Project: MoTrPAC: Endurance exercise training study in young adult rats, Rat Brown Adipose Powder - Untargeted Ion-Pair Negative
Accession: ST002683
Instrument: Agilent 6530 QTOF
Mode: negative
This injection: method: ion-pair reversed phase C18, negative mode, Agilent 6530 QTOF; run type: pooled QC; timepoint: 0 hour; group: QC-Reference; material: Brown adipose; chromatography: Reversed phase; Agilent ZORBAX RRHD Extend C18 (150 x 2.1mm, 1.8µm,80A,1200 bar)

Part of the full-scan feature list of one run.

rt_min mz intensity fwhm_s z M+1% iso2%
16.16 559.471 5.2e3 6 1 46 -
16.18 732.453 4.6e3 5 1 29 -
16.18 669.458 2.9e3 7 - - -
16.18 854.627 2.5e3 5 1 61 -
16.18 889.588 1.9e3 8 - - -
16.18 535.412 1.8e3 6 - - -
16.20 413.268 7.1e3 6 1 22 -
16.20 752.468 2.5e3 6 1 70 -
16.20 939.739 2.4e3 4 1 81 -
16.20 424.191 2.4e3 5 - - -
16.20 685.517 2.3e3 4 - - -
16.20 613.528 2.3e3 4 - - -
16.20 527.257 2.2e3 6 1 38 -
16.20 886.605 2.1e3 5 1 55 -
16.20 720.478 1.8e3 5 - - -
16.21 889.724 7.9e3 6 1 77 17
16.21 611.544 4.9e3 9 1 51 -
16.21 533.207 3.8e3 6 1 36 -
16.21 717.505 3.7e3 5 1 34 -
16.21 749.493 2.6e3 4 - - -
16.21 971.726 2.6e3 4 - - -
16.21 460.184 2.6e3 9 - - -
16.21 536.180 2.5e3 7 - - -
16.21 755.443 2.0e3 5 1 36 -
16.21 949.880 1.8e3 9 1 93 44
16.23 530.233 3.3e3 7 1 42 -
16.23 494.327 2.8e3 7 - - -
16.23 381.174 2.3e3 5 - - -
16.23 682.421 2.1e3 8 - - -
16.30 634.270 6.8e3 6 1 25 -
16.30 719.247 6.3e3 6 1 36 -
16.30 804.225 5.4e3 7 1 37 -
16.30 889.203 4.5e3 7 1 31 -
16.30 974.180 4.3e3 6 - - -
16.30 1059.157 3.1e3 7 1 36 -
16.30 1144.136 2.2e3 7 1 42 -
16.30 546.315 2.1e3 6 - - -
16.33 354.226 3.4e3 6 - - -
16.35 351.252 2.3e3 7 - - -
16.36 418.300 2.5e3 5 - - -
16.38 569.357 3.0e3 8 - - -
16.38 656.368 2.1e3 5 - - -
16.40 494.304 4.5e3 7 - - -
16.40 391.291 3.6e3 5 - - -
16.40 1124.209 2.5e3 43 - - -
16.40 954.254 2.4e3 40 - - -
16.40 568.318 2.1e3 64 - - -
16.41 492.320 4.2e3 10 1 31 -
16.41 736.057 3.7e3 38 - - -
16.41 912.764 1.8e3 35 - - -
16.43 444.316 2.9e3 6 - - -
16.43 506.242 1.8e3 4 - - -
16.45 392.242 7.1e3 6 1 28 -
16.45 596.393 3.6e3 8 - - -
16.45 467.288 3.5e3 6 1 50 28
16.45 386.327 3.1e3 5 - - -
16.45 62.987 3.0e3 17 - - -
16.45 443.248 2.9e3 7 1 38 -
16.45 665.095 2.5e3 60 - - -
16.45 489.178 2.2e3 5 - - -
16.46 1122.996 3.8e3 72 - - -
16.46 821.034 2.6e3 63 - - -
16.46 828.791 2.0e3 32 - - -
16.48 953.041 4.4e3 68 - - -
16.48 580.117 2.8e3 47 - - -
16.48 496.318 1.7e3 7 - - -
16.50 352.247 2.7e3 30 - - -
16.51 357.280 2.8e3 9 - - -
16.51 990.990 2.6e3 52 - - -
16.51 1160.944 1.8e3 44 - - -
16.53 354.226 4.8e3 5 - - -
16.53 351.251 4.3e3 6 - - -
16.53 906.012 2.3e3 60 - - -
16.53 417.325 2.0e3 8 - - -
16.53 1005.005 1.7e3 45 - - -
16.55 1039.231 2.5e3 31 - - -
16.55 835.050 2.2e3 48 - - -
16.56 716.460 1.9e3 12 1 39 -
16.60 1038.019 4.3e3 70 1 30 -
16.60 571.372 4.0e3 8 1 39 -
16.61 459.328 5.5e3 6 1 29 -
16.61 748.485 3.8e3 9 1 57 -
16.63 1082.718 2.2e3 10 - - -
16.63 869.067 1.8e3 20 - - -
16.66 572.312 3.0e3 10 1 52 -
16.70 481.124 3.1e3 36 - - -
16.70 910.994 1.9e3 66 - - -
16.73 868.064 4.2e3 76 - - -
16.76 545.283 2.6e3 33 1 55 -
16.76 1020.493 2.2e3 56 - - -
16.78 762.539 2.8e3 9 - - -
16.78 415.323 2.1e3 7 - - -
16.79 590.393 2.2e3 9 - - -
16.81 544.280 5.5e3 33 - - -
16.83 891.268 7.7e3 7 1 39 10
16.83 976.246 6.3e3 7 1 44 -
16.83 333.280 3.7e3 10 1 30 -
16.83 793.534 2.5e3 25 1 51 -
16.83 449.944 1.9e3 55 - - -
16.84 1146.200 5.4e3 5 1 39 -
16.84 1061.224 5.2e3 7 1 39 -
16.84 633.362 3.5e3 5 1 34 -
16.86 886.579 2.8e3 31 - - -
16.88 767.537 2.1e3 20 - - -
16.91 747.331 2.6e3 7 1 44 -
16.91 369.302 2.5e3 7 - - -
16.91 731.539 2.5e3 20 - - -
16.91 1002.263 1.7e3 6 - - -
16.93 662.353 4.0e3 6 1 46 -
16.93 484.277 3.8e3 9 1 35 -
16.93 729.595 2.9e3 21 - - -
16.93 494.328 2.6e3 27 - - -
16.93 832.307 2.3e3 6 - - -
16.93 610.406 1.8e3 10 1 52 -
16.94 613.384 4.6e3 8 - - -
16.94 610.410 2.3e3 7 1 40 -
16.99 701.592 2.1e3 11 - - -
16.99 498.292 1.7e3 5 - - -
17.01 734.511 4.3e3 38 1 54 -
17.03 359.296 3.7e3 6 1 20 -
17.03 862.591 3.2e3 10 - - -
17.04 447.271 6.7e3 8 1 30 -
17.04 463.290 5.9e3 8 1 33 -
17.04 532.249 2.2e3 7 - - -
17.04 538.198 1.8e3 6 - - -
17.04 848.527 1.8e3 23 - - -
17.06 671.522 5.1e3 6 1 49 -
17.06 453.220 5.0e3 7 1 24 -
17.06 613.560 4.5e3 8 - - -
17.06 1011.863 3.8e3 8 1 87 55
17.06 846.549 3.4e3 19 - - -
17.06 674.496 3.1e3 6 1 36 -
17.06 614.563 3.0e3 8 - - -
17.06 462.201 2.7e3 7 - - -
17.06 895.771 2.6e3 5 - - -
17.06 535.222 2.5e3 6 - - -
17.06 763.583 2.4e3 30 - - -
17.06 985.831 2.3e3 8 1 64 -
17.06 844.570 2.0e3 10 - - -
17.09 1029.874 3.0e3 9 1 74 -
17.11 844.600 1.9e3 21 - - -
17.13 615.535 4.8e3 5 1 52 -
17.13 593.552 4.0e3 6 1 45 -
17.14 886.588 4.3e3 11 - - -
17.14 572.313 3.6e3 10 1 57 -
17.14 564.346 3.3e3 6 1 42 -
17.14 491.193 2.0e3 6 - - -
17.14 479.235 2.0e3 5 - - -
17.16 641.552 4.0e3 5 1 41 -
17.16 619.568 3.7e3 4 - - -
17.16 476.261 3.6e3 7 - - -
17.16 473.286 2.3e3 7 - - -
17.16 1037.878 2.0e3 6 1 94 72
17.18 668.403 4.4e3 5 - - -
17.21 383.318 2.3e3 6 - - -
17.23 763.543 2.3e3 9 - - -
17.23 878.656 2.3e3 32 - - -
17.26 492.345 2.0e3 4 - - -
17.29 684.397 5.2e3 7 1 43 -
17.29 446.332 4.1e3 7 1 43 -
17.29 373.312 3.4e3 6 - - -
17.29 590.445 3.1e3 7 - - -
17.29 941.606 2.4e3 20 - - -
17.31 621.401 3.7e3 7 1 46 -
17.33 778.571 2.1e3 14 - - -
17.36 472.346 3.3e3 7 1 50 -
17.38 897.631 2.4e3 25 - - -
17.38 873.574 1.9e3 12 - - -
17.39 960.613 1.8e3 21 - - -
17.41 414.331 1.8e3 18 - - -
17.48 1030.504 3.6e3 17 - - -
